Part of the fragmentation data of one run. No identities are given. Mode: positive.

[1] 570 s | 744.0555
> 742.5035 = 100
> 117.0924 = 29
> 447.2992 = 29
> 505.3437 = 27
> 389.2578 = 26
> 115.0769 = 24
> 679.4674 = 22
> 563.3840 = 22
> 175.1349 = 21
> 445.2825 = 19
> 621.4268 = 17
> 387.2403 = 15
> 619.4092 = 14
> 677.4522 = 13

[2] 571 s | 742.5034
> 742.5053 = 100
> 447.3024 = 20
> 115.0771 = 16
> 505.3397 = 13
> 445.2821 = 12
> 563.3839 = 10
> 389.2503 = 10
> 117.0924 = 10
> 99.0797 = 8
> 175.1358 = 8
> 157.1044 = 6
> 331.2146 = 6
> 387.2396 = 6
> 621.4279 = 6

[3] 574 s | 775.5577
> 447.2979 = 100
> 389.2556 = 71
> 505.3409 = 65
> 563.3833 = 65
> 117.0913 = 64
> 175.1342 = 60
> 621.4269 = 57
> 679.4664 = 45
> 737.5085 = 41
> 233.1778 = 38
> 157.1057 = 31
> 331.2136 = 27
> 564.3831 = 25
> 506.3441 = 25

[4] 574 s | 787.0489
> 787.0505 = 100
> 785.5373 = 6
> 175.1329 = 2
> 447.2997 = 2
> 389.2593 = 2
> 563.3887 = 2
> 679.4717 = 2
> 505.3449 = 2
> 117.0929 = 2
> 186.1240 = 2
> 621.4223 = 1
> 337.1077 = 1
> 506.3492 = 1
> 737.5087 = 1

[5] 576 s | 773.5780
> 505.3419 = 100
> 447.2975 = 97
> 389.2557 = 84
> 563.3816 = 80
> 621.4247 = 69
> 117.0924 = 65
> 175.1357 = 63
> 679.4689 = 54
> 115.0758 = 39
> 737.5087 = 37
> 186.1259 = 37
> 157.1063 = 35
> 233.1764 = 34
> 331.2128 = 34

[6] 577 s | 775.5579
> 117.0918 = 100
> 447.2969 = 100
> 505.3400 = 86
> 389.2556 = 82
> 621.4259 = 73
> 563.3848 = 68
> 679.4670 = 56
> 175.1340 = 49
> 737.5127 = 36
> 186.1258 = 35
> 233.1796 = 32
> 115.0763 = 32
> 331.2148 = 28
> 157.1220 = 27

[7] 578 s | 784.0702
> 447.2998 = 100
> 737.5133 = 96
> 186.1279 = 96
> 175.1366 = 92
> 563.3788 = 88
> 389.2584 = 86
> 233.1749 = 82
> 621.4279 = 68
> 679.4632 = 64
> 157.1255 = 60
> 117.0925 = 57
> 157.1061 = 57
> 505.3471 = 54
> 371.2479 = 52

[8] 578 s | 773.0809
> 505.3416 = 100
> 389.2550 = 90
> 447.2982 = 86
> 563.3826 = 73
> 175.1347 = 70
> 115.0763 = 64
> 621.4248 = 63
> 117.0921 = 62
> 737.5153 = 56
> 679.4702 = 52
> 157.1045 = 34
> 233.1781 = 32
> 157.1230 = 28
> 186.1257 = 27

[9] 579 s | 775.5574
> 505.3409 = 100
> 447.2977 = 97
> 117.0924 = 90
> 389.2556 = 76
> 621.4272 = 68
> 563.3837 = 68
> 679.4665 = 54
> 175.1355 = 54
> 186.1251 = 51
> 737.5121 = 46
> 331.2121 = 44
> 387.2398 = 42
> 157.1044 = 41
> 115.0762 = 40

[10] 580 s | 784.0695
> 621.4283 = 100
> 389.2510 = 76
> 505.3446 = 68
> 563.3889 = 66
> 117.0929 = 63
> 337.1069 = 62
> 175.1325 = 53
> 186.1260 = 52
> 679.4660 = 51
> 737.5122 = 48
> 447.2962 = 43
> 503.3166 = 36
> 157.1236 = 36
> 233.1794 = 33

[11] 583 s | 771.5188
> 771.5254 = 100
> 115.0761 = 17
> 389.2591 = 17
> 505.3430 = 16
> 447.2943 = 16
> 621.4292 = 13
> 175.1357 = 12
> 679.4620 = 11
> 737.5079 = 10
> 563.3904 = 10
> 117.0912 = 9
> 99.0803 = 9
> 387.2379 = 8
> 503.3187 = 7

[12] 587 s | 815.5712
> 815.5687 = 100
> 337.1081 = 2
> 447.3006 = 2
> 175.1366 = 2
> 737.5177 = 2
> 563.3842 = 1
> 505.3373 = 1
> 621.4254 = 1
> 117.0931 = 1
> 795.5439 = 1
> 389.2609 = 1
> 157.1059 = 1
> 233.1765 = 1
> 679.4590 = 1

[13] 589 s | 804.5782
> 505.3383 = 100
> 447.2970 = 100
> 563.3804 = 91
> 117.0918 = 87
> 389.2569 = 83
> 621.4232 = 77
> 679.4660 = 67
> 186.1255 = 57
> 175.1370 = 56
> 157.1066 = 43
> 115.0776 = 42
> 737.5132 = 41
> 233.1782 = 38
> 795.5495 = 36

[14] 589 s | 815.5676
> 815.5699 = 100
> 621.4244 = 2
> 447.2964 = 2
> 186.1261 = 1
> 505.3374 = 1
> 563.3817 = 1
> 679.4634 = 1
> 175.1339 = 1
> 389.2568 = 1
> 737.5059 = 1
> 795.5510 = 1
> 233.1792 = 1
> 117.0914 = 1
> 157.1253 = 1

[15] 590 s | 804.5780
> 505.3396 = 100
> 679.4655 = 89
> 117.0914 = 88
> 447.2968 = 84
> 621.4254 = 82
> 563.3837 = 81
> 389.2544 = 78
> 737.5097 = 61
> 233.1770 = 56
> 115.0768 = 54
> 175.1353 = 50
> 795.5580 = 48
> 331.2149 = 43
> 186.1270 = 39

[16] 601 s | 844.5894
> 844.5894 = 100
> 679.4740 = 3
> 117.0909 = 2
> 621.4197 = 2
> 563.3788 = 2
> 186.1238 = 1
> 447.3056 = 1
> 737.5004 = 1
> 157.1019 = 1
> 738.5145 = 1
> 505.3394 = 1
> 233.1813 = 1
> 622.4258 = 1
> 337.1082 = 1

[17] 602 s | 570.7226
> 570.7228 = 100
> 249.0633 = 4
> 203.0968 = 4
> 232.1212 = 3
> 209.0315 = 3
> 174.0742 = 3
> 307.1098 = 3
> 233.1143 = 2
> 447.2980 = 2
> 175.0727 = 2

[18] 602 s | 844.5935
> 844.5889 = 100
> 563.3768 = 3
> 621.4346 = 2
> 337.1093 = 2
> 117.0915 = 2
> 389.2597 = 2
> 175.1354 = 2
> 186.1258 = 2
> 505.3198 = 1
> 157.1035 = 1
> 506.3387 = 1

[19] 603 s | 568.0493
> 174.0740 = 100
> 310.3153 = 75
> 282.2745 = 69
> 203.0986 = 67
> 233.1103 = 44
> 232.1150 = 40
> 281.3012 = 39
> 154.0528 = 38
> 327.3449 = 37
> 309.3298 = 36
> 283.2865 = 33
> 481.2327 = 32

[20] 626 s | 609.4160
> 609.4152 = 100
> 203.0933 = 4
> 389.2515 = 2
> 505.3379 = 2
> 232.1158 = 2
> 174.0699 = 2
> 438.2885 = 2
> 249.0594 = 2
> 155.0789 = 1
> 204.0936 = 1
> 331.2146 = 1
> 251.0599 = 1
> 115.0758 = 1
> 233.1788 = 1

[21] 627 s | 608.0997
> 203.0949 = 100
> 174.0752 = 88
> 447.2933 = 58
> 232.1189 = 55
> 563.3807 = 53
> 389.2553 = 45
> 539.2786 = 37
> 233.1152 = 36
> 249.0683 = 36
> 328.1833 = 35
> 175.0776 = 32
> 605.4133 = 31
> 448.2979 = 30
> 365.1428 = 29

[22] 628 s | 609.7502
> 609.7502 = 100
> 175.0721 = 3
> 447.2899 = 2
> 174.0738 = 2
> 496.3296 = 2
> 505.3405 = 1
> 409.2741 = 1
> 232.1161 = 1
> 233.1129 = 1
> 389.2581 = 1
> 467.3098 = 1
> 186.1247 = 1
> 409.7744 = 1
> 351.7313 = 1

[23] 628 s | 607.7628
> 174.0711 = 100
> 232.1150 = 74
> 203.0949 = 65
> 371.2458 = 54
> 117.0920 = 54
> 389.2566 = 51
> 175.0720 = 50
> 261.1299 = 49
> 505.3333 = 49
> 539.2758 = 48
> 175.1335 = 41
> 233.1166 = 40
> 525.3531 = 39
> 409.2715 = 33

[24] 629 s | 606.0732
> 389.2520 = 100
> 467.8173 = 95
> 232.1156 = 93
> 447.2968 = 76
> 438.2940 = 74
> 203.0914 = 71
> 525.3572 = 65
> 505.3492 = 65
> 174.0710 = 64
> 331.2104 = 58
> 409.2647 = 55
> 410.2727 = 54
> 351.2254 = 54
> 438.7909 = 52

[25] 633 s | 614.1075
> 610.7487 = 100
> 175.1330 = 85
> 99.0809 = 75
> 108.0870 = 67
> 157.1219 = 65
> 610.4101 = 65
> 389.2543 = 57
> 505.3404 = 57
> 233.1782 = 55
> 563.3898 = 52
> 447.2921 = 48
> 563.3566 = 45
> 174.0726 = 44
> 611.3933 = 44

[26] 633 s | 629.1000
> 629.0972 = 100
> 286.8872 = 8
> 117.0931 = 5
> 389.2511 = 5

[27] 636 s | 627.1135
> 624.0370 = 100
> 625.0427 = 14
> 505.3426 = 9
> 623.0333 = 9
> 204.0895 = 8
> 232.1131 = 8
> 542.0280 = 7
> 623.3871 = 6
> 409.2704 = 6
> 624.3780 = 6
> 389.2588 = 6
> 467.3129 = 6
> 447.2876 = 6
> 249.0648 = 5

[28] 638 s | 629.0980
> 629.0978 = 100
> 174.0735 = 3
> 505.3372 = 2
> 380.2534 = 2
> 563.3843 = 2
> 496.3370 = 2
> 447.2962 = 2
> 409.2744 = 2
> 117.0911 = 2
> 438.2928 = 1
> 232.1098 = 1
> 175.0713 = 1
> 203.0902 = 1
> 286.8892 = 1

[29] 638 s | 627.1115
> 624.0385 = 100
> 447.2965 = 20
> 625.0336 = 14
> 389.2551 = 14
> 203.0925 = 12
> 117.0917 = 12
> 155.0791 = 11
> 621.4220 = 11
> 542.0230 = 10
> 233.1768 = 10
> 232.1204 = 9
> 174.0734 = 9
> 624.3858 = 8
> 438.2913 = 8

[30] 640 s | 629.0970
> 629.0981 = 100
> 389.2599 = 3
> 447.2962 = 2
> 438.2923 = 2
> 174.0727 = 2
> 621.4141 = 2
> 409.2695 = 2
> 505.3328 = 2
> 438.7927 = 2
> 203.0951 = 2
> 467.3098 = 2
> 563.3844 = 2
> 186.1267 = 1
> 496.3342 = 1

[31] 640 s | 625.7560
> 623.0364 = 100
> 622.0321 = 93
> 624.0383 = 18
> 540.0084 = 14
> 477.9931 = 8
> 541.0114 = 7
> 558.0244 = 5
> 455.9901 = 4
> 475.9960 = 4
> 559.0198 = 4
> 393.9770 = 3
> 623.3745 = 3
> 478.9926 = 3
> 415.9749 = 3

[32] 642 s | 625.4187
> 622.0327 = 100
> 623.0349 = 25
> 540.0092 = 12
> 477.9932 = 4
> 558.0182 = 4
> 475.9977 = 3
> 393.9748 = 3
> 415.9746 = 2
> 455.9905 = 2
> 541.0135 = 2
> 413.9807 = 2
> 351.9626 = 1

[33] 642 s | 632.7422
> 629.4315 = 100
> 629.7688 = 66
> 629.0970 = 60
> 630.1010 = 19
> 630.4333 = 10
> 628.7650 = 4
> 288.8789 = 3
> 286.8866 = 3
> 629.3620 = 3
> 249.0661 = 3
> 117.0922 = 3
> 250.8640 = 2
> 621.4241 = 2
> 630.7601 = 2

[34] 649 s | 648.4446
> 648.4469 = 100
> 337.1053 = 45
> 338.1100 = 10
> 467.3097 = 5
> 380.2520 = 4
> 313.1983 = 4
> 117.0904 = 3
> 447.2995 = 3
> 505.3362 = 3
> 389.2541 = 3
> 495.3263 = 3
> 563.3745 = 3
> 554.3773 = 2
> 622.4227 = 2

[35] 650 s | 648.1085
> 648.1097 = 100
> 337.1088 = 14
> 467.3114 = 3
> 505.3354 = 3
> 563.3805 = 3
> 261.1389 = 3
> 380.2457 = 3
> 389.2577 = 3
> 525.3508 = 3
> 621.4267 = 2
> 117.0914 = 2
> 338.1062 = 2
> 447.2933 = 2
> 351.2269 = 2

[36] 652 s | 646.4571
> 447.2988 = 100
> 337.1052 = 83
> 621.4296 = 73
> 389.2536 = 73
> 563.3872 = 60
> 438.2910 = 59
> 505.3422 = 56
> 409.2707 = 48
> 467.3078 = 42
> 467.8153 = 40
> 232.1125 = 38
> 438.7905 = 37
> 525.3528 = 33
> 496.3336 = 30

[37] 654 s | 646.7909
> 337.1061 = 100
> 447.2955 = 78
> 389.2546 = 68
> 438.2888 = 56
> 505.3422 = 52
> 467.3101 = 47
> 409.2736 = 46
> 496.3287 = 42
> 380.2439 = 42
> 186.1240 = 40
> 621.4259 = 39
> 371.2425 = 31
> 563.3776 = 31
> 525.3631 = 30

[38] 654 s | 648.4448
> 648.4441 = 100
> 337.1076 = 6
> 447.2953 = 3
> 438.2896 = 3
> 389.2556 = 3
> 621.4197 = 2
> 563.3810 = 2
> 409.2710 = 2
> 505.3378 = 2
> 380.7473 = 2
> 117.0927 = 2
> 467.3155 = 2
> 380.2501 = 1
> 496.8395 = 1

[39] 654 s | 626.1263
> 623.0353 = 100
> 624.0388 = 22
> 622.0314 = 12
> 541.0141 = 10
> 559.0239 = 4
> 540.0049 = 4
> 623.3762 = 4
> 478.9947 = 4
> 117.0919 = 4
> 175.1344 = 4
> 477.9915 = 3
> 476.9956 = 3
> 558.0206 = 2
> 115.0756 = 2

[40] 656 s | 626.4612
> 623.0359 = 100
> 624.0365 = 29
> 541.0090 = 12
> 117.0906 = 8
> 623.3792 = 6
> 559.0237 = 5
> 175.1367 = 5
> 478.9966 = 4
> 477.9954 = 4
> 622.0272 = 4
> 477.0029 = 3
> 540.0140 = 3
> 624.3794 = 3
> 157.1233 = 3

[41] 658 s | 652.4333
> 649.1133 = 100
> 648.7794 = 82
> 337.1090 = 58
> 649.4459 = 44
> 648.4408 = 13
> 338.1094 = 12
> 649.7848 = 11
> 648.8438 = 5
> 175.1354 = 4
> 621.4257 = 4
> 650.1209 = 3
> 249.0658 = 3
> 339.1029 = 3
> 648.1079 = 3

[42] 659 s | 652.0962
> 648.7789 = 100
> 648.4456 = 84
> 649.1125 = 53
> 337.1056 = 31
> 649.4506 = 22
> 648.1111 = 6
> 649.7793 = 5
> 338.1113 = 3
> 649.0127 = 3
> 339.1147 = 2
> 175.1330 = 2
> 117.0909 = 2
> 307.1093 = 2
> 621.4238 = 2

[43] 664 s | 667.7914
> 667.7908 = 100
> 563.3784 = 5
> 447.2971 = 5
> 505.3362 = 3
> 389.2566 = 3
> 621.4181 = 3
> 409.2743 = 3
> 438.2917 = 3
> 409.7696 = 3
> 351.2307 = 2
> 496.3428 = 2
> 467.8118 = 2
> 175.0711 = 2
> 612.4186 = 2

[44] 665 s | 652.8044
> 337.1071 = 100
> 338.1118 = 18
> 649.4453 = 15
> 117.0916 = 10
> 389.2437 = 9
> 166.1270 = 9
> 108.0848 = 9
> 649.1104 = 9
> 505.3318 = 9
> 621.4208 = 7
> 175.1315 = 6
> 447.2910 = 5
> 115.0761 = 5
> 448.2920 = 4

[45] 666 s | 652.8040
> 337.1059 = 100
> 338.1112 = 17
> 108.0849 = 12
> 563.3801 = 10
> 649.4544 = 10
> 157.1236 = 7
> 447.2973 = 7
> 175.1346 = 6
> 117.0894 = 6
> 233.1761 = 6
> 505.3347 = 6
> 99.0801 = 6
> 137.1040 = 5
> 621.4145 = 5

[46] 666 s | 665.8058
> 447.2946 = 100
> 186.1260 = 75
> 438.2944 = 73
> 409.2678 = 73
> 389.2549 = 68
> 505.3391 = 66
> 467.8135 = 57
> 563.3824 = 48
> 621.4157 = 47
> 496.3354 = 47
> 496.8284 = 46
> 525.3510 = 43
> 467.3104 = 39
> 409.7679 = 37

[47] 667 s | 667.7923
> 667.7919 = 100
> 438.2898 = 5
> 447.2958 = 4
> 563.3802 = 3
> 505.3350 = 3
> 380.2489 = 3
> 621.4284 = 3
> 409.2670 = 3
> 467.3104 = 2
> 496.3309 = 2
> 389.2563 = 2
> 175.1330 = 2
> 186.1241 = 2
> 313.1994 = 2

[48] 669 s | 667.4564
> 667.4579 = 100
> 447.2941 = 4
> 621.4242 = 4
> 438.2883 = 4
> 467.3107 = 4
> 389.2497 = 3
> 380.2469 = 3
> 505.3355 = 3
> 409.2689 = 3
> 117.0916 = 3
> 563.3812 = 3
> 496.3322 = 2
> 438.7934 = 2
> 203.0934 = 2

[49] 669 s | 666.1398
> 409.2685 = 100
> 447.2959 = 89
> 467.3113 = 70
> 438.2899 = 63
> 505.3356 = 62
> 496.3328 = 57
> 621.4207 = 52
> 563.3791 = 50
> 380.2487 = 48
> 438.7918 = 45
> 175.1325 = 39
> 389.2498 = 39
> 525.3531 = 37
> 117.0888 = 37

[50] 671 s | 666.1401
> 438.2880 = 100
> 505.3372 = 95
> 621.4213 = 93
> 409.2668 = 88
> 447.2904 = 87
> 563.3772 = 84
> 467.3098 = 83
> 380.2478 = 79
> 496.3308 = 75
> 351.2285 = 50
> 409.7708 = 48
> 389.2492 = 46
> 525.8546 = 40
> 175.1345 = 38

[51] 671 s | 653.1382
> 337.1064 = 100
> 108.0856 = 28
> 338.1106 = 22
> 175.1346 = 20
> 447.2976 = 20
> 117.0899 = 19
> 233.1746 = 17
> 157.1232 = 15
> 166.1306 = 14
> 115.0763 = 14
> 563.3805 = 13
> 505.3457 = 10
> 389.2483 = 10
> 621.4178 = 9

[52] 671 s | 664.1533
> 447.2971 = 100
> 438.2921 = 87
> 389.2531 = 85
> 409.2666 = 80
> 467.3127 = 75
> 496.3329 = 74
> 438.7943 = 68
> 621.4192 = 64
> 563.3763 = 63
> 505.3414 = 61
> 380.2490 = 54
> 467.8127 = 45
> 409.7669 = 42
> 468.3160 = 35

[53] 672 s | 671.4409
> 668.1256 = 100
> 667.7924 = 95
> 668.4602 = 63
> 668.7949 = 22
> 669.1303 = 8
> 667.4575 = 5
> 669.4619 = 3
> 286.8886 = 2
> 621.4268 = 2
> 268.8772 = 2
> 337.1082 = 1
> 261.1365 = 1
> 307.1057 = 1
> 247.0501 = 1

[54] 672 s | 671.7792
> 668.1248 = 100
> 668.4612 = 82
> 668.7941 = 44
> 667.7930 = 16
> 669.1268 = 8
> 669.4558 = 5
> 174.0722 = 4
> 621.4147 = 3
> 307.1101 = 3
> 249.0540 = 2
> 286.8883 = 2
> 365.1482 = 2
> 290.1533 = 2
> 288.8854 = 2

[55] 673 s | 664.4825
> 447.2942 = 100
> 438.2882 = 92
> 380.2470 = 92
> 389.2544 = 77
> 467.3113 = 76
> 409.2667 = 69
> 467.8105 = 67
> 525.3518 = 64
> 175.1351 = 63
> 563.3756 = 59
> 621.4241 = 57
> 331.2096 = 53
> 351.2279 = 52
> 505.3384 = 52

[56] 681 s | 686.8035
> 686.8025 = 100
> 467.3085 = 6
> 679.4662 = 6
> 409.2708 = 5
> 447.2950 = 5
> 621.4211 = 4
> 505.3343 = 4
> 380.2518 = 4
> 438.2916 = 3
> 389.2485 = 3
> 467.8124 = 3
> 622.4193 = 3
> 331.2146 = 3
> 525.3526 = 2

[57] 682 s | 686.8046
> 686.8038 = 100
> 438.2894 = 6
> 389.2543 = 6
> 447.2980 = 5
> 467.3115 = 5
> 679.4631 = 5
> 409.2660 = 4
> 351.2280 = 4
> 563.3796 = 4
> 505.3364 = 3
> 313.1989 = 3
> 380.7415 = 3
> 438.7877 = 3
> 621.4333 = 3

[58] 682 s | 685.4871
> 409.2706 = 100
> 447.2955 = 74
> 496.3314 = 69
> 467.8141 = 66
> 505.3406 = 57
> 389.2503 = 57
> 563.3736 = 57
> 380.2495 = 54
> 438.2907 = 54
> 621.4274 = 52
> 679.4692 = 51
> 467.3108 = 46
> 525.3525 = 39
> 496.8338 = 36

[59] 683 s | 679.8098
> 365.1377 = 100
> 337.1058 = 53
> 366.1358 = 26
> 117.0906 = 19
> 438.2846 = 18
> 447.2968 = 16
> 409.2691 = 16
> 467.3079 = 16
> 677.1138 = 15
> 338.1151 = 14
> 380.2494 = 14
> 351.2284 = 14
> 677.4510 = 14
> 496.8333 = 14

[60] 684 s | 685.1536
> 438.2903 = 100
> 621.4239 = 97
> 409.2681 = 88
> 679.4634 = 79
> 389.2511 = 79
> 380.2487 = 74
> 525.3547 = 62
> 467.8113 = 56
> 467.3113 = 55
> 447.2910 = 54
> 438.7917 = 50
> 496.3329 = 50
> 505.3381 = 50
> 351.2265 = 47

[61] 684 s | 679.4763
> 365.1381 = 100
> 337.1066 = 39
> 438.2898 = 24
> 366.1429 = 22
> 389.2545 = 21
> 467.3132 = 20
> 409.2675 = 20
> 447.2924 = 16
> 380.2440 = 15
> 496.8309 = 14
> 175.1361 = 14
> 496.3337 = 13
> 351.2260 = 12
> 677.4099 = 12

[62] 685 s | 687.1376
> 687.1382 = 100
> 438.2845 = 4
> 447.2961 = 4
> 389.2543 = 3
> 679.4683 = 3
> 409.2673 = 3
> 117.0900 = 3
> 621.4241 = 3
> 563.3786 = 3
> 505.3358 = 3
> 467.3111 = 3
> 496.3342 = 3
> 525.3530 = 3
> 380.2477 = 2

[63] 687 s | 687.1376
> 687.1381 = 100
> 438.2890 = 4
> 505.3372 = 4
> 679.4632 = 4
> 496.3284 = 4
> 409.2679 = 4
> 447.2961 = 3
> 621.4189 = 3
> 467.3114 = 3
> 389.2524 = 3
> 380.2466 = 3
> 563.3763 = 3
> 409.7709 = 3
> 525.3527 = 3

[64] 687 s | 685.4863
> 438.2897 = 100
> 447.2927 = 94
> 621.4215 = 89
> 563.3787 = 74
> 467.3107 = 73
> 496.3312 = 72
> 505.3367 = 72
> 525.3504 = 70
> 679.4666 = 70
> 409.2702 = 67
> 438.7884 = 51
> 117.0910 = 45
> 351.2290 = 45
> 186.1255 = 45

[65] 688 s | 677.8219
> 365.1375 = 100
> 337.1092 = 48
> 525.3517 = 31
> 438.2879 = 31
> 409.2676 = 31
> 467.3123 = 30
> 380.2454 = 30
> 447.2988 = 29
> 496.3287 = 26
> 117.0904 = 21
> 505.3400 = 20
> 366.1405 = 20
> 554.3728 = 19
> 621.4191 = 15

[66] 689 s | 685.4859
> 409.2691 = 100
> 438.2907 = 74
> 496.3301 = 72
> 447.2924 = 70
> 679.4606 = 62
> 389.2526 = 58
> 467.3110 = 57
> 563.3817 = 56
> 409.7707 = 51
> 505.3383 = 51
> 380.2478 = 49
> 621.4218 = 45
> 467.8137 = 42
> 525.3568 = 39

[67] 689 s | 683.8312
> 409.2685 = 100
> 679.4606 = 95
> 467.3143 = 91
> 438.2889 = 90
> 621.4175 = 86
> 447.2974 = 75
> 505.3350 = 71
> 389.2525 = 70
> 380.2458 = 68
> 496.3309 = 67
> 438.7916 = 63
> 563.3805 = 62
> 409.7733 = 52
> 525.3525 = 45

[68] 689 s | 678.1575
> 365.1374 = 100
> 337.1063 = 49
> 467.3116 = 42
> 438.2906 = 36
> 409.2703 = 34
> 496.3344 = 31
> 447.2939 = 30
> 525.3525 = 20
> 366.1388 = 20
> 438.7880 = 18
> 496.8309 = 18
> 505.3343 = 18
> 389.2498 = 17
> 117.0910 = 17

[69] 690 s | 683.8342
> 409.2704 = 100
> 438.2889 = 97
> 679.4614 = 88
> 447.2955 = 84
> 563.3785 = 82
> 389.2527 = 77
> 467.8146 = 75
> 380.2470 = 70
> 621.4146 = 70
> 467.3103 = 68
> 496.8317 = 59
> 505.3358 = 59
> 554.3714 = 53
> 496.3278 = 52

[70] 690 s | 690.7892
> 687.1388 = 100
> 687.4731 = 99
> 687.8085 = 61
> 688.1434 = 21
> 686.8078 = 7
> 688.4755 = 7
> 688.8004 = 2
> 687.3172 = 1
> 621.4256 = 1
> 679.4639 = 1
> 687.6107 = 1
> 564.3898 = 1
> 688.0133 = 1
> 337.1040 = 1

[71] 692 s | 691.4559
> 687.8055 = 100
> 688.1416 = 80
> 687.4715 = 24
> 688.4744 = 19
> 688.8143 = 8
> 563.3699 = 7
> 174.0720 = 6
> 203.0920 = 6
> 621.4192 = 6
> 679.4586 = 6
> 687.1216 = 6
> 249.0625 = 5
> 447.2931 = 4
> 247.0446 = 4

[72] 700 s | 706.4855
> 706.4841 = 100
> 365.1378 = 19
> 438.2851 = 6
> 447.2863 = 6
> 409.2708 = 6
> 621.4138 = 4
> 679.4595 = 4
> 467.8098 = 3
> 467.3080 = 3
> 366.1425 = 3
> 389.2546 = 3
> 342.2198 = 3
> 496.3294 = 3
> 554.3769 = 3

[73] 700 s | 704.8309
> 365.1389 = 100
> 366.1400 = 34
> 496.3318 = 30
> 447.2888 = 26
> 438.2932 = 23
> 680.4534 = 19
> 389.2498 = 18
> 563.3748 = 18
> 380.2476 = 17
> 679.4556 = 16
> 621.4255 = 15
> 505.3352 = 15
> 554.3743 = 15
> 467.8105 = 12

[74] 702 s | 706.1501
> 706.1511 = 100
> 365.1362 = 17
> 409.2678 = 8
> 679.4610 = 7
> 438.2877 = 6
> 505.3348 = 6
> 447.2959 = 6
> 496.3333 = 6
> 496.8333 = 5
> 525.3506 = 5
> 380.2489 = 4
> 467.3117 = 4
> 117.0909 = 4
> 563.3793 = 4

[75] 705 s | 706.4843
> 706.4844 = 100
> 365.1363 = 7
> 409.2675 = 6
> 621.4183 = 5
> 467.3081 = 5
> 525.3502 = 4
> 438.2903 = 4
> 496.3303 = 4
> 679.4584 = 4
> 447.2957 = 4
> 563.3782 = 3
> 438.7879 = 3
> 389.2527 = 3
> 467.8119 = 3

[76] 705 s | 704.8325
> 365.1361 = 100
> 447.2976 = 81
> 438.2883 = 73
> 679.4630 = 71
> 467.3109 = 71
> 380.2462 = 57
> 438.7911 = 55
> 409.2666 = 53
> 389.2536 = 51
> 117.0917 = 51
> 496.3291 = 48
> 621.4180 = 45
> 563.3783 = 42
> 505.3353 = 40

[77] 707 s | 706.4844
> 706.4848 = 100
> 365.1378 = 6
> 496.3319 = 5
> 438.2904 = 5
> 447.2963 = 4
> 679.4601 = 4
> 467.3110 = 3
> 563.3777 = 3
> 409.2679 = 3
> 525.3519 = 3
> 505.3368 = 3
> 554.3734 = 3
> 621.4181 = 3
> 389.2515 = 3

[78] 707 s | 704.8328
> 438.2916 = 100
> 467.3091 = 92
> 365.1385 = 86
> 496.3291 = 77
> 447.2939 = 72
> 409.2678 = 67
> 563.3762 = 63
> 380.2463 = 61
> 621.4159 = 60
> 679.4606 = 58
> 525.3514 = 55
> 505.3359 = 51
> 680.4670 = 39
> 554.3724 = 38

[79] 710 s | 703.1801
> 447.2910 = 100
> 467.3101 = 96
> 438.2868 = 94
> 496.3322 = 90
> 679.4592 = 84
> 380.2472 = 79
> 409.2677 = 73
> 505.3400 = 67
> 389.2486 = 61
> 467.8115 = 61
> 621.4189 = 58
> 563.3803 = 56
> 365.1405 = 56
> 438.7929 = 55

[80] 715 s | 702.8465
> 438.2897 = 100
> 467.3076 = 94
> 496.3313 = 83
> 409.2671 = 76
> 467.8082 = 64
> 447.2965 = 61
> 679.4656 = 60
> 365.1363 = 59
> 409.7691 = 58
> 496.8340 = 55
> 505.3354 = 52
> 438.7902 = 50
> 380.2458 = 50
> 621.4271 = 49

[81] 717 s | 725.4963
> 725.4981 = 100
> 467.3053 = 8
> 621.4130 = 6

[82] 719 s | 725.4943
> 725.4954 = 100
> 496.8345 = 5
> 525.8519 = 5
> 389.2494 = 5
> 554.3762 = 5
> 313.1989 = 5
> 467.3145 = 5
> 409.7683 = 4
> 612.4413 = 4
> 679.4652 = 4

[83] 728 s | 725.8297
> 725.8298 = 100
> 380.2451 = 2
> 525.3536 = 1
> 389.2506 = 1
> 438.2835 = 1
> 679.4578 = 1
> 409.2666 = 1
> 447.2893 = 1
> 467.3216 = 1
> 621.4200 = 1
> 724.2407 = 1
> 554.8690 = 1
> 496.3181 = 1
> 380.7477 = 1

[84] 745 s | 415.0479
> 149.0592 = 100
> 105.0331 = 26
> 283.0256 = 21
> 238.9992 = 21
> 212.9850 = 12
> 150.9834 = 9
> 150.0633 = 9
> 195.0100 = 6
> 265.0150 = 6
> 177.0001 = 5
> 168.9934 = 4
> 220.9870 = 4
> 257.0107 = 3
> 230.9938 = 3

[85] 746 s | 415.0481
> 149.0591 = 100
> 105.0334 = 39
> 283.0255 = 30
> 239.0006 = 19
> 212.9851 = 17
> 150.9847 = 12
> 195.0111 = 12
> 150.0635 = 11
> 265.0139 = 8
> 168.9948 = 7
> 220.9883 = 5
> 230.9945 = 5
> 284.0278 = 5
> 194.9722 = 5

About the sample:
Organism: Homo sapiens
MS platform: maXis
Preparation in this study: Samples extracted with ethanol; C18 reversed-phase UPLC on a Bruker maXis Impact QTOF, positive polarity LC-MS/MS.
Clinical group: healthy late preterm infant
Material: skin swab
Method: C18 RP-UPLC maXis Impact positive mode
